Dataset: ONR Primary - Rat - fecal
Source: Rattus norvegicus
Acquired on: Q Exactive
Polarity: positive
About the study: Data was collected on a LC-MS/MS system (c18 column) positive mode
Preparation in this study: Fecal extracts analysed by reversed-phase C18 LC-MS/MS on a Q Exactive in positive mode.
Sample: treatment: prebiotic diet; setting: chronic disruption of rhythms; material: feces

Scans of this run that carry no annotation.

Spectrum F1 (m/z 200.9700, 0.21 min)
BEGIN PEAKS
> 84.960,33
> 102.970,4
> 116.988,5
> 134.999,24
> 135.999,3
> 144.983,3
> 153.009,9
> 162.994,24
> 163.995,3
> 172.978,10
> 190.988,100
> 191.989,13
> 200.973,19
END PEAKS

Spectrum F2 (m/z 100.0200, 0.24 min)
BEGIN PEAKS
> 55.055,5
> 56.050,10
> 56.965,7
> 58.998,60
> 59.999,5
> 69.034,5
> 72.045,3
> 72.081,2
> 77.008,47
> 78.009,4
> 82.014,100
> 82.065,2
> 83.014,6
> 95.019,8
END PEAKS

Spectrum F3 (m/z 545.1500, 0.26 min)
BEGIN PEAKS
> 85.028,2
> 98.975,6
> 116.986,2
> 143.001,4
> 158.996,12
> 161.012,3
> 170.996,4
> 173.012,6
> 177.007,5
> 185.011,6
> 189.008,3
> 191.022,3
> 194.997,4
> 201.007,6
> 203.022,8
> 213.006,2
> 215.022,1
> 219.018,4
> 221.033,4
> 231.017,4
> 233.033,3
> 239.043,7
> 261.027,1
> 263.044,4
> 279.038,4
> 281.055,5
> 291.039,3
> 293.053,6
> 309.047,3
> 311.065,7
> 323.066,3
> 373.072,1
> 383.086,13
> 425.096,3
> 485.302,3
> 545.144,100
END PEAKS

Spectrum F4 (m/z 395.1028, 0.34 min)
BEGIN PEAKS
> 119.019,3
> 143.019,4
> 155.019,2
> 157.034,11
> 159.050,3
> 169.034,5
> 171.050,5
> 175.045,5
> 187.045,10
> 189.061,7
> 199.045,2
> 207.072,2
> 247.066,6
> 265.076,6
> 277.077,29
> 278.078,5
> 295.087,100
> 296.089,14
> 377.093,5
> 395.103,25
END PEAKS

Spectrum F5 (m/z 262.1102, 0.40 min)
BEGIN PEAKS
> 55.055,4
> 60.081,6
> 69.034,6
> 70.065,3
> 72.081,3
> 81.033,3
> 83.049,6
> 84.081,13
> 85.028,21
> 85.084,3
> 86.096,19
> 95.060,4
> 97.028,5
> 99.044,8
> 100.075,2
> 101.060,13
> 112.075,4
> 118.086,2
> 127.021,12
> 128.070,3
> 129.054,2
> 129.102,2
> 130.086,5
> 144.048,7
> 144.102,2
> 148.059,4
> 156.101,2
> 162.058,4
> 174.102,2
> 179.021,2
> 180.102,2
> 191.038,3
> 215.139,4
> 244.074,2
> 244.100,26
> 262.109,100
END PEAKS

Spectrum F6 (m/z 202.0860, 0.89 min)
BEGIN PEAKS
> 50.495,4
> 58.792,4
> 63.562,4
> 156.081,21
> 184.076,100
> 202.086,41
END PEAKS

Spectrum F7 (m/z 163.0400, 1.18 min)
BEGIN PEAKS
> 61.011,100
> 67.972,3
> 69.034,4
> 75.026,78
> 80.945,18
> 80.987,3
> 84.960,46
> 97.028,17
> 102.970,6
> 103.021,11
> 116.966,27
> 116.997,4
> 135.080,5
> 139.982,86
> 140.982,3
> 145.032,11
> 163.039,7
END PEAKS

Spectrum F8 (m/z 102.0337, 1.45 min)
BEGIN PEAKS
> 56.965,27
> 60.045,3
> 60.958,4
> 71.952,12
> 74.060,8
> 79.018,5
> 84.960,100
> 88.024,2
> 97.008,9
END PEAKS

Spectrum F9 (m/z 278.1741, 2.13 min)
BEGIN PEAKS
> 50.677,2
> 83.226,2
> 125.283,3
> 140.184,3
> 190.436,3
> 260.165,20
> 278.175,100
END PEAKS

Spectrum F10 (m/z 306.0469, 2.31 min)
BEGIN PEAKS
> 65.932,4
> 82.951,3
> 87.948,3
> 258.043,17
> 263.039,6
> 291.024,18
> 306.047,100
END PEAKS

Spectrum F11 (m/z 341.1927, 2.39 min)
BEGIN PEAKS
> 84.081,6
> 86.097,7
> 188.962,6
> 301.072,63
> 341.193,100
END PEAKS

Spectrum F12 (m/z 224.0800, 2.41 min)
BEGIN PEAKS
> 67.055,9
> 125.015,91
> 126.019,2
> 138.994,3
> 141.010,2
> 151.031,3
> 153.070,3
> 154.078,3
> 163.031,11
> 165.010,4
> 179.062,62
> 180.065,3
> 189.046,10
> 206.073,11
> 207.057,100
> 208.060,5
> 224.083,20
END PEAKS

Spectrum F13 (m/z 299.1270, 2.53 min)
BEGIN PEAKS
> 62.971,4
> 70.066,4
> 79.054,3
> 93.070,5
> 107.049,8
> 123.044,100
> 133.065,4
> 137.059,7
> 149.060,29
> 157.076,3
> 161.060,5
> 162.840,3
> 163.075,18
> 175.075,52
> 189.090,5
> 203.022,8
> 221.033,6
> 281.115,5
> 282.122,8
> 299.125,72
END PEAKS

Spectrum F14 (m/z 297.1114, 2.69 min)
BEGIN PEAKS
> 69.894,3
> 123.044,92
> 125.096,18
> 128.838,4
> 145.064,25
> 149.060,33
> 161.060,24
> 163.076,5
> 164.079,4
> 165.954,4
> 187.075,41
> 197.132,6
> 227.070,6
> 227.107,5
> 232.928,30
> 237.091,8
> 250.939,17
> 251.107,9
> 251.140,6
> 261.091,16
> 279.101,76
> 279.162,5
> 280.105,6
> 297.110,100
END PEAKS

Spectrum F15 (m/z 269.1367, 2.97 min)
BEGIN PEAKS
> 81.070,10
> 95.086,7
> 119.086,9
> 130.843,6
> 149.096,9
> 163.076,7
> 163.100,6
> 187.111,6
> 211.147,8
> 233.118,20
> 247.035,6
> 251.126,9
> 251.179,10
> 269.134,100
END PEAKS

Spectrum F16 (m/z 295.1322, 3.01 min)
BEGIN PEAKS
> 71.049,1
> 105.070,5
> 107.049,14
> 117.070,1
> 119.086,2
> 121.101,1
> 129.070,1
> 131.049,24
> 133.065,41
> 134.068,1
> 137.060,2
> 145.065,4
> 147.044,1
> 147.080,4
> 161.061,3
> 163.076,5
> 169.065,10
> 175.075,28
> 185.132,1
> 187.076,2
> 188.083,2
> 201.091,4
> 207.080,1
> 207.118,2
> 220.089,2
> 235.075,2
> 235.112,11
> 245.096,1
> 253.085,1
> 263.106,14
> 264.111,1
> 266.093,7
> 267.101,4
> 277.145,1
> 280.108,2
> 295.130,100
END PEAKS

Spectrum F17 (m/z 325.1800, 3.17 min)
BEGIN PEAKS
> 65.075,2
> 81.070,3
> 95.085,3
> 125.061,3
> 126.091,3
> 133.101,3
> 135.081,2
> 142.030,3
> 146.057,21
> 163.039,11
> 182.081,3
> 202.084,100
> 203.087,3
> 239.866,3
> 247.148,3
> 265.160,10
> 307.193,4
END PEAKS

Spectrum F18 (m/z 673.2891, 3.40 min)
BEGIN PEAKS
> 126.091,2
> 180.102,2
> 271.144,4
> 285.160,7
> 343.165,33
> 344.173,100
> 345.176,12
> 548.197,2
> 673.289,6
END PEAKS

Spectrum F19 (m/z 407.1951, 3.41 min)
BEGIN PEAKS
> 62.892,5
> 107.049,10
> 131.053,7
> 141.927,6
> 265.156,8
> 301.124,15
> 407.199,100
END PEAKS

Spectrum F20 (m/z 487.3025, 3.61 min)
BEGIN PEAKS
> 69.968,5
> 77.107,5
> 84.876,5
> 109.065,6
> 109.101,10
> 135.080,6
> 138.091,7
> 168.065,7
> 180.103,6
> 182.081,8
> 241.273,5
> 280.711,7
> 345.144,12
> 349.140,14
> 391.086,8
> 447.271,7
> 487.304,100
END PEAKS

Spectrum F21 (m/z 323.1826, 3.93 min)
BEGIN PEAKS
> 67.055,4
> 71.049,8
> 81.070,11
> 91.054,8
> 93.070,6
> 95.086,9
> 97.065,7
> 107.086,6
> 113.060,10
> 121.101,6
> 131.086,6
> 137.059,6
> 143.085,6
> 157.103,6
> 162.101,5
> 165.092,5
> 173.133,5
> 189.091,7
> 231.139,7
> 277.179,5
> 287.165,10
> 287.202,8
> 305.176,6
> 323.182,100
END PEAKS

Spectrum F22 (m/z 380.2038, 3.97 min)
BEGIN PEAKS
> 71.022,2
> 81.070,3
> 90.045,2
> 95.086,6
> 107.086,4
> 109.101,9
> 119.086,3
> 121.101,3
> 123.080,3
> 131.086,3
> 133.102,3
> 143.086,4
> 145.102,4
> 147.116,4
> 149.133,2
> 155.087,3
> 157.102,4
> 159.117,3
> 161.132,3
> 183.118,3
> 185.133,3
> 225.165,3
> 237.164,3
> 251.180,4
> 253.196,4
> 279.209,4
> 309.814,2
> 380.205,100
END PEAKS

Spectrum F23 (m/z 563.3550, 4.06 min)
BEGIN PEAKS
> 161.843,7
> 284.249,7
> 346.923,8
> 409.744,8
> 432.346,11
> 433.346,9
> 563.356,100
END PEAKS

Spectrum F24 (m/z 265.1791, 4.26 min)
BEGIN PEAKS
> 67.055,10
> 69.071,6
> 71.086,6
> 79.054,6
> 81.070,11
> 81.961,5
> 93.070,26
> 95.085,32
> 105.070,7
> 107.086,29
> 109.064,6
> 109.101,9
> 121.065,7
> 121.101,13
> 123.117,9
> 127.075,7
> 131.086,9
> 133.101,7
> 135.081,11
> 137.096,8
> 145.101,13
> 149.096,43
> 151.075,20
> 151.112,10
> 159.117,7
> 167.108,7
> 169.101,7
> 187.149,8
> 201.125,6
> 205.158,63
> 211.148,7
> 219.175,9
> 221.112,9
> 229.160,12
> 247.170,30
> 265.178,100
END PEAKS

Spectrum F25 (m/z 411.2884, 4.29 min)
BEGIN PEAKS
> 67.055,10
> 69.070,10
> 81.070,39
> 93.070,31
> 95.085,36
> 105.070,16
> 107.086,33
> 109.101,11
> 121.101,14
> 133.101,11
> 135.117,14
> 137.097,8
> 143.085,11
> 145.101,31
> 147.116,13
> 152.066,9
> 157.101,42
> 159.117,28
> 163.111,8
> 171.117,15
> 173.096,10
> 173.133,28
> 183.116,17
> 185.133,9
> 197.133,12
> 199.147,9
> 211.148,12
> 213.164,8
> 227.181,9
> 251.179,26
> 253.196,8
> 279.211,10
> 281.227,13
> 375.270,8
> 393.278,32
> 411.286,100
END PEAKS

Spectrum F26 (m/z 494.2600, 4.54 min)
BEGIN PEAKS
> 74.060,3
> 120.066,11
> 148.073,23
> 180.102,5
> 184.073,2
> 202.084,100
> 203.087,3
> 315.167,10
> 327.168,36
> 328.170,6
> 466.253,2
END PEAKS

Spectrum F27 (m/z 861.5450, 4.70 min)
BEGIN PEAKS
> 165.879,4
> 173.831,3
> 431.276,16
> 453.259,100
> 454.261,14
> 530.461,3
> 810.238,4
END PEAKS

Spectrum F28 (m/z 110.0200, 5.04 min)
BEGIN PEAKS
> 67.055,15
> 72.937,4
> 77.999,8
> 81.070,4
> 87.004,100
> 88.004,9
> 96.009,13
> 97.010,6
END PEAKS

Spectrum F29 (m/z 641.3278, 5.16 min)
BEGIN PEAKS
> 212.066,37
> 224.066,100
> 225.069,5
> 315.167,17
> 337.150,55
> 338.152,5
> 349.150,9
END PEAKS

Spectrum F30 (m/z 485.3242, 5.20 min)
BEGIN PEAKS
> 62.907,5
> 95.086,10
> 107.085,6
> 109.101,8
> 121.101,6
> 133.102,7
> 135.117,6
> 145.101,9
> 159.117,7
> 162.112,6
> 413.305,11
> 414.308,6
> 431.319,16
> 432.321,6
> 466.440,5
> 485.331,100
END PEAKS

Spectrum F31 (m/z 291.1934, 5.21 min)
BEGIN PEAKS
> 66.058,4
> 69.070,5
> 81.070,5
> 86.075,5
> 93.070,8
> 95.086,6
> 121.065,6
> 122.082,4
> 135.117,7
> 147.116,5
> 159.118,4
> 242.248,11
> 273.186,10
> 291.193,100
END PEAKS

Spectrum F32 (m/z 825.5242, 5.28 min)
BEGIN PEAKS
> 264.898,2
> 313.824,3
> 357.730,2
> 413.267,13
> 435.189,4
> 435.249,100
> 436.252,13
> 466.382,3
> 608.820,3
> 759.476,3
END PEAKS

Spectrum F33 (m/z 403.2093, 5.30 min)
BEGIN PEAKS
> 95.086,6
> 107.086,4
> 136.121,3
> 145.102,3
> 149.096,7
> 247.768,3
> 385.195,4
> 385.236,11
> 403.205,100
END PEAKS

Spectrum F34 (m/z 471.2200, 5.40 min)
BEGIN PEAKS
> 80.948,70
> 121.101,2
> 413.267,10
> 429.232,6
> 435.248,100
> 436.252,11
> 447.241,17
> 448.245,7
> 465.253,9
> 466.257,3
> 471.227,5
END PEAKS

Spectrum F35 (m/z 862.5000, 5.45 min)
BEGIN PEAKS
> 54.048,5
> 80.948,10
> 148.037,7
> 167.945,6
> 218.040,7
> 413.266,100
> 414.273,8
> 435.250,35
> 471.224,14
> 471.309,9
> 472.316,7
> 552.630,6
END PEAKS

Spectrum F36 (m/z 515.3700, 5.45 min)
BEGIN PEAKS
> 83.967,2
> 96.069,3
> 219.808,3
> 345.244,3
> 363.252,7
> 447.242,7
> 465.254,12
> 473.331,3
> 515.375,100
END PEAKS

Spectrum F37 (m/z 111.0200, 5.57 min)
BEGIN PEAKS
> 55.055,9
> 56.965,4
> 67.055,2
> 69.070,4
> 70.942,3
> 70.958,3
> 72.937,3
> 77.999,3
> 79.018,2
> 87.004,100
> 88.004,81
> 89.002,9
> 90.948,3
> 96.009,12
> 97.010,49
> 98.007,11
> 100.012,2
> 106.015,3
END PEAKS

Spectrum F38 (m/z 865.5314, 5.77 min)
BEGIN PEAKS
> 80.948,100
> 82.945,6
> 437.263,15
> 473.240,35
> 473.323,4
> 474.243,5
END PEAKS

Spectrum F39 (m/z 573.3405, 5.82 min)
BEGIN PEAKS
> 146.058,20
> 148.073,25
> 202.084,100
> 203.086,3
> 209.873,3
> 230.176,3
> 237.098,2
> 249.067,3
> 315.167,64
> 327.168,40
> 573.341,14
END PEAKS

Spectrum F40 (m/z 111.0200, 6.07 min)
BEGIN PEAKS
> 56.965,3
> 69.070,3
> 72.937,4
> 77.999,8
> 79.018,2
> 87.004,68
> 88.004,100
> 89.002,17
> 96.009,3
> 97.009,55
> 98.007,18
> 106.015,3
END PEAKS
